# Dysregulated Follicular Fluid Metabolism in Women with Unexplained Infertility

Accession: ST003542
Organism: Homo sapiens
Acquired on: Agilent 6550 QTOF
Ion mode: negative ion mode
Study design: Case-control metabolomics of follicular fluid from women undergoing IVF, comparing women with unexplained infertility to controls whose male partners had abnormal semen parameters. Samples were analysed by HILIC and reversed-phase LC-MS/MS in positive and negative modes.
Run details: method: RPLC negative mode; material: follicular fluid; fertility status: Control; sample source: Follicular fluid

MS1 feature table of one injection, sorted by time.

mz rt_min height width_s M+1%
110.9031 0.87 4.9e2 12 -
208.9326 0.89 1.5e3 9 -
220.8431 0.89 6.7e2 23 -
118.0281 0.89 5.3e2 9 -
135.8912 0.89 5.0e2 27 -
260.7824 0.89 4.8e2 9 -
200.9184 0.89 4.2e2 21 -
202.8014 0.89 3.5e2 9 -
236.9923 0.89 3.5e2 11 -
163.0002 0.90 4.4e2 9 -
230.9021 0.92 6.5e2 32 -
160.9133 0.92 5.1e2 15 -
155.9096 1.00 8.1e2 4 -
158.8902 1.06 2.7e3 11 -
541.1315 1.06 2.6e3 10 -
110.9083 1.06 2.5e3 11 -
112.9042 1.06 1.3e3 6 -
126.9013 1.06 1.2e3 17 -
437.0314 1.11 2.4e3 15 -
141.8697 1.11 1.7e3 16 -
149.0067 1.11 1.2e3 17 -
331.0627 1.11 8.8e2 17 -
205.8370 1.11 8.0e2 46 -
204.8236 1.11 6.7e2 19 -
165.8350 1.11 5.8e2 21 -
388.7103 1.15 2.3e3 15 -
164.9240 1.15 2.0e3 13 -
165.0376 1.15 1.9e3 17 -
191.0530 1.15 1.7e3 14 -
200.9198 1.15 1.1e3 20 -
132.0291 1.15 9.0e2 15 -
135.0261 1.15 7.5e2 15 -
133.0113 1.19 2.9e3 14 -
146.0424 1.19 1.8e3 11 -
188.9999 1.19 1.6e3 15 -
111.0061 1.19 1.2e3 15 -
192.9877 1.19 1.2e3 24 -
115.0017 1.19 1.0e3 14 -
254.9847 1.19 9.7e2 27 -
222.9930 1.19 9.0e2 17 -
292.9822 1.19 7.7e2 22 -
154.9908 1.19 7.3e2 17 -
207.8357 1.19 5.7e2 16 -
179.8374 1.19 5.6e2 26 -
108.8993 1.23 9.2e2 7 -
264.9892 1.23 5.9e2 26 -
134.8638 1.29 2.0e3 40 -
136.8617 1.29 8.5e2 21 -
142.9476 1.35 5.9e2 30 -
116.9941 1.35 4.9e2 19 -
246.0890 1.35 4.5e2 9 -
122.8928 1.35 4.4e2 15 -
130.0848 1.36 8.4e2 12 -
112.0499 1.36 5.3e2 11 -
300.9906 1.36 3.4e2 10 -
140.0797 1.40 4.1e2 10 -
303.0489 1.43 9.8e2 24 -
228.9835 1.43 4.9e2 10 -
127.0737 1.45 9.8e2 12 -
110.9035 1.45 5.0e2 16 -
241.9817 1.45 4.4e2 11 -
199.0022 1.45 3.8e2 10 -
115.9197 1.45 3.8e2 19 -
117.9273 1.45 3.5e2 10 -
236.8545 1.45 3.3e2 5 -
316.8741 1.46 1.4e3 32 -
191.0120 1.46 9.8e2 11 -
203.0803 1.46 8.5e2 22 -
130.9912 1.46 5.4e2 28 -
234.8588 1.46 4.9e2 10 -
116.0455 1.46 4.1e2 14 -
171.0641 1.48 1.1e3 20 -
256.7648 1.48 3.2e2 9 -
259.9880 1.48 3.1e2 6 -
311.8791 1.50 1.5e3 31 -
315.8748 1.50 5.2e2 34 -
275.9667 1.50 5.0e2 12 -
141.8673 1.50 3.9e2 5 -
324.9881 1.50 3.7e2 10 -
194.9268 1.50 3.7e2 18 -
154.9158 1.51 2.1e3 12 -
164.0684 1.51 1.8e3 14 -
313.8766 1.51 1.5e3 41 -
228.8402 1.51 8.9e2 6 -
273.9701 1.51 8.2e2 8 -
180.0579 1.51 6.1e2 9 -
310.8773 1.53 1.9e3 45 -
246.0923 1.53 1.1e3 12 -
230.8370 1.53 8.4e2 32 -
216.9061 1.53 8.3e2 37 -
207.8347 1.53 7.1e2 12 -
230.9843 1.53 6.7e2 26 -
232.9828 1.53 5.1e2 16 -
208.9853 1.53 3.4e2 6 -
216.9034 1.55 6.6e2 9 -
234.8557 1.55 6.1e2 21 -
175.8367 1.55 6.0e2 58 -
186.8547 1.55 5.7e2 11 -
118.0283 1.55 4.5e2 15 -
280.9803 1.55 4.3e2 14 -
145.0634 1.55 3.9e2 15 -
156.9127 1.57 1.1e3 15 -
251.0568 1.57 7.0e2 11 -
242.9826 1.57 4.8e2 25 -
228.8374 1.60 7.5e2 7 -
145.0842 1.60 7.4e2 17 -
206.8575 1.60 5.9e2 33 -
172.9556 1.60 5.2e2 46 -
192.8772 1.60 4.9e2 7 -
220.9821 1.60 4.5e2 10 -
200.9178 1.60 3.4e2 6 -
222.8376 1.60 3.4e2 7 -
178.8939 1.60 3.4e2 10 -
131.8874 1.60 2.9e2 19 -
172.8786 1.62 1.3e3 21 -
187.0952 1.62 1.1e3 10 -
165.0184 1.62 4.0e2 11 -
253.8264 1.62 3.9e2 8 -
224.9964 1.62 2.8e2 10 -
170.8807 1.63 2.7e3 35 -
165.8355 1.63 5.2e2 33 -
220.9255 1.63 3.7e2 10 -
341.0003 1.63 3.3e2 10 -
134.8651 1.65 1.7e3 30 -
208.9310 1.65 6.9e2 32 -
144.0437 1.65 5.7e2 17 -
187.0924 1.65 5.2e2 19 -
278.9839 1.65 4.2e2 9 -
136.0383 1.67 9.9e2 14 -
222.8411 1.67 6.6e2 26 -
115.9178 1.67 5.2e2 27 -
232.9238 1.68 7.4e2 14 -
204.9870 1.68 4.6e2 53 -
318.9793 1.68 4.2e2 9 -
146.0805 1.68 2.7e2 6 -
154.9159 1.70 2.1e3 14 -
208.8543 1.70 6.3e2 11 -
122.8924 1.72 5.7e2 45 -
234.9288 1.72 5.1e2 7 -
190.8882 1.72 4.3e2 11 -
134.9166 1.72 4.3e2 10 -
207.8311 1.73 5.8e2 13 -
138.9164 1.73 5.0e2 7 -
179.8414 1.73 3.7e2 11 -
136.8874 1.75 7.4e2 11 -
192.9269 1.75 6.6e2 9 -
218.9870 1.75 3.5e2 7 -
266.7955 1.75 3.1e2 9 -
158.9176 1.79 6.0e2 39 -
220.8422 1.79 5.5e2 20 -
141.8670 1.79 5.4e2 10 -
234.9252 1.79 5.3e2 15 -
216.9877 1.79 4.0e2 8 -
127.8685 1.82 4.0e2 11 -
133.0135 1.82 3.7e2 10 -
168.9471 1.82 2.7e2 9 -
118.0272 1.84 5.2e2 18 -
135.8934 1.84 4.6e2 15 -
140.9164 1.85 5.4e2 38 -
125.8717 1.85 5.1e2 43 -
230.9858 1.85 4.3e2 23 -
179.8381 1.85 3.9e2 5 -
174.9195 1.87 9.6e2 153 -
256.7655 1.87 4.4e2 17 -
192.8831 1.89 6.2e2 26 -
200.9188 1.89 4.1e2 9 -
266.9865 1.89 3.9e2 7 -
128.0325 1.89 3.0e2 14 -
187.0018 1.90 8.7e2 15 -
130.9909 1.90 4.3e2 35 -
132.8669 1.92 1.4e3 12 -
210.8988 1.94 6.1e2 9 -
217.8478 1.94 5.9e2 40 -
210.9294 1.94 4.7e2 16 -
261.8092 1.94 3.4e2 10 -
130.9229 1.97 8.8e2 87 -
220.9239 1.97 3.6e2 15 -
248.9917 1.97 3.1e2 11 -
204.8235 1.97 2.9e2 18 -
176.8330 1.99 1.5e3 124 -
258.8173 1.99 6.0e2 83 -
126.9021 1.99 4.5e2 12 -
254.9852 1.99 3.6e2 17 -
110.9076 2.01 5.7e2 31 -
168.0399 2.01 5.2e2 8 -
177.8405 2.01 4.9e2 42 -
242.9846 2.01 4.6e2 10 -
194.9262 2.01 4.5e2 13 -
178.8330 2.01 2.6e2 6 -
259.8125 2.02 2.0e3 266 -
173.8401 2.02 6.8e2 38 -
354.0598 2.02 6.3e2 6 -
315.8751 2.02 3.5e2 26 -
170.8295 2.06 9.7e2 13 -
116.9941 2.06 5.7e2 51 -
170.9861 2.06 4.5e2 34 -
186.8721 2.06 4.2e2 8 -
330.9165 2.08 1.5e3 43 -
294.0661 2.08 1.4e3 8 -
162.9982 2.08 4.1e2 11 -
270.9080 2.09 5.9e2 36 -
316.8737 2.11 9.0e2 34 -
268.7990 2.11 5.2e2 9 -
158.9192 2.13 6.0e2 36 -
228.8432 2.13 4.4e2 31 -
377.0843 2.13 3.8e2 11 -
160.9132 2.16 4.5e2 37 -
179.8404 2.16 4.3e2 20 -
154.9570 2.18 5.5e2 22 -
262.7789 2.18 5.3e2 28 -
164.9242 2.18 3.4e2 32 -
232.9218 2.21 7.9e2 37 -
162.0169 2.21 5.6e2 67 -
268.9115 2.23 4.7e2 24 -
172.9238 2.25 1.2e3 161 -
205.8368 2.25 5.7e2 14 -
202.8006 2.25 4.9e2 24 -
348.8843 2.25 3.5e2 14 -
208.9012 2.26 9.2e2 65 -
138.9198 2.26 6.4e2 32 -
180.9870 2.26 5.8e2 40 -
230.9846 2.28 5.9e2 26 -
315.0073 2.28 4.2e2 10 -
192.9881 2.30 5.1e2 41 -
218.9294 2.30 4.4e2 17 -
135.8924 2.31 5.7e2 51 -
217.8466 2.31 5.5e2 36 -
262.7824 2.31 4.2e2 10 -
172.8796 2.35 4.5e2 9 -
110.9081 2.37 4.5e2 9 -
256.7669 2.37 4.0e2 10 -
358.9935 2.37 4.0e2 8 -
199.0001 2.37 2.8e2 11 -
208.9314 2.38 1.1e3 29 -
245.0904 2.38 5.9e2 9 -
186.9993 2.40 6.2e2 28 -
253.8244 2.40 5.5e2 25 -
216.9887 2.40 5.2e2 13 -
252.9422 2.40 4.8e2 11 -
222.8381 2.40 4.3e2 17 -
268.7963 2.40 3.7e2 11 -
112.9046 2.42 3.7e2 28 -
191.0170 2.42 3.3e2 11 -
154.9461 2.43 5.7e2 13 -
270.9076 2.45 6.5e2 16 -
158.9162 2.45 5.3e2 8 -
192.8840 2.45 5.0e2 20 -
264.7802 2.45 3.8e2 9 -
176.9179 2.45 2.8e2 9 -
132.8845 2.47 1.4e3 8 -
138.9205 2.47 6.8e2 7 -
173.8410 2.47 6.3e2 20 -
407.8987 2.47 4.1e2 8 -
159.8429 2.48 9.0e2 59 -
142.9925 2.48 3.3e2 9 -
217.8460 2.50 3.7e2 10 -
180.9876 2.54 6.1e2 21 -
154.9582 2.54 4.7e2 9 -
190.8883 2.54 3.1e2 14 -
125.8711 2.55 4.1e2 38 -
346.8840 2.57 6.3e2 7 -
254.9849 2.57 4.5e2 32 -
122.8922 2.57 4.1e2 12 -
297.8214 2.57 3.1e2 7 -
228.9889 2.62 5.2e2 10 -
407.8980 2.64 4.3e2 36 -
118.0280 2.64 4.1e2 38 -
222.8395 2.64 3.8e2 9 -
270.9055 2.65 5.8e2 27 -
202.8024 2.67 5.2e2 15 -
280.9842 2.67 4.9e2 8 -
348.8832 2.67 4.4e2 10 -
210.8962 2.69 6.3e2 44 -
182.9529 2.72 3.8e2 43 -
143.8825 2.74 4.7e2 10 -
262.7796 2.74 4.1e2 7 -
142.9472 2.77 6.2e2 16 -
207.8303 2.77 5.6e2 11 -
187.0026 2.79 4.5e2 13 -
230.9869 2.79 4.5e2 15 -
216.9885 2.79 4.5e2 14 -
170.9874 2.79 3.8e2 12 -
204.8224 2.79 2.7e2 10 -
205.8368 2.81 6.8e2 39 -
218.9306 2.84 3.8e2 11 -
173.8405 2.86 7.8e2 19 -
152.8805 2.86 5.3e2 90 -
110.9059 2.86 4.5e2 18 -
280.9804 2.86 4.0e2 5 -
117.9275 2.87 3.7e2 12 -
192.8837 2.91 5.3e2 24 -
222.8413 2.91 4.1e2 11 -
224.9930 2.91 3.0e2 11 -
165.8353 2.93 5.4e2 41 -
262.7826 2.93 4.0e2 11 -
130.9907 2.93 3.2e2 13 -
192.9299 2.94 9.8e2 152 -
177.8401 2.94 4.4e2 17 -
208.9012 2.98 7.7e2 41 -
348.8854 2.98 5.2e2 17 -
158.9183 2.99 5.7e2 43 -
210.9295 2.99 5.6e2 33 -
280.9797 2.99 4.6e2 9 -
272.9044 2.99 4.5e2 19 -
179.8403 3.03 5.1e2 33 -
154.9899 3.03 3.2e2 13 -
132.8836 3.04 1.7e3 47 -
158.8897 3.04 6.5e2 16 -
198.9518 3.04 4.7e2 9 -
192.9852 3.04 4.6e2 9 -
261.8118 3.04 4.2e2 17 -
160.9137 3.06 5.5e2 23 -
110.9036 3.06 4.2e2 33 -
332.9169 3.06 3.8e2 40 -
214.9908 3.06 3.3e2 10 -
208.9320 3.10 1.2e3 71 -
163.8350 3.10 8.5e2 8 -
270.8593 3.10 3.2e2 9 -
209.8315 3.10 2.6e2 12 -
217.8464 3.11 4.8e2 23 -
173.8365 3.11 4.2e2 10 -
220.9252 3.11 4.2e2 15 -
256.7630 3.11 3.1e2 17 -
143.0668 3.15 1.6e3 20 -
234.9287 3.15 7.1e2 84 -
270.9073 3.15 5.7e2 24 -
216.9884 3.15 5.7e2 16 -
187.0567 3.15 5.6e2 20 -
264.7795 3.15 4.4e2 5 -
168.9471 3.15 3.3e2 9 -
129.8908 3.17 7.1e2 54 -
210.8949 3.17 5.8e2 6 -
178.8328 3.17 5.5e2 11 -
220.8414 3.17 5.2e2 10 -
228.9887 3.17 4.5e2 22 -
281.1027 3.19 5.8e2 28 -
253.8256 3.19 4.1e2 12 -
244.9824 3.19 3.1e2 11 -
156.9499 3.20 7.6e2 27 -
204.9843 3.20 3.8e2 8 -
210.8984 3.22 6.2e2 11 -
154.9460 3.24 8.5e2 21 -
258.8173 3.24 4.4e2 34 -
146.0222 3.24 3.3e2 9 -
232.9208 3.25 8.2e2 23 -
168.8302 3.25 8.0e2 12 -
186.8705 3.25 4.0e2 17 -
175.8374 3.29 7.2e2 47 -
331.9181 3.29 3.9e2 26 -
218.9298 3.31 5.9e2 27 -
242.9846 3.31 5.6e2 21 -
222.8388 3.31 5.2e2 22 -
256.8200 3.31 5.1e2 47 -
218.9843 3.31 3.7e2 8 -
264.7769 3.31 3.5e2 10 -
192.8823 3.32 7.7e2 13 -
218.9880 3.32 2.9e2 11 -
209.0920 3.34 6.4e2 27 -
165.8341 3.34 4.5e2 12 -
135.8931 3.36 6.2e2 35 -
170.9825 3.36 5.2e2 6 -
254.9843 3.37 3.9e2 10 -
204.8221 3.39 3.5e2 18 -
210.9264 3.42 6.0e2 31 -
262.7821 3.42 5.5e2 25 -
172.9552 3.44 7.2e2 61 -
192.9875 3.44 5.4e2 22 -
222.8416 3.44 5.3e2 8 -
234.9246 3.44 5.0e2 12 -
280.9813 3.44 3.8e2 18 -
194.8787 3.44 2.5e2 6 -
162.0164 3.47 7.2e2 10 -
143.8853 3.47 6.8e2 101 -
155.9097 3.47 4.0e2 12 -
194.9264 3.47 3.7e2 32 -
164.9266 3.47 3.3e2 13 -
154.9918 3.49 3.8e2 22 -
158.9172 3.51 6.5e2 85 -
194.9892 3.51 3.7e2 6 -
212.8935 3.52 2.6e2 12 -
138.9184 3.54 6.3e2 113 -
341.0012 3.54 3.5e2 13 -
313.8768 3.57 5.8e2 47 -
122.8918 3.57 5.2e2 6 -
177.8417 3.57 4.7e2 5 -
156.9530 3.59 1.1e3 49 -
110.9066 3.59 5.2e2 29 -
292.9835 3.59 4.8e2 9 -
180.9861 3.61 4.6e2 29 -
210.8966 3.62 6.8e2 23 -
270.9067 3.62 6.7e2 50 -
154.9466 3.62 5.0e2 10 -
408.8951 3.62 3.7e2 32 -
316.8718 3.62 3.5e2 7 -
242.9851 3.66 4.0e2 11 -
318.9810 3.66 3.9e2 21 -
300.9934 3.66 3.6e2 9 -
407.8930 3.66 3.4e2 8 -
159.8433 3.68 1.1e3 71 -
156.9501 3.68 8.3e2 11 -
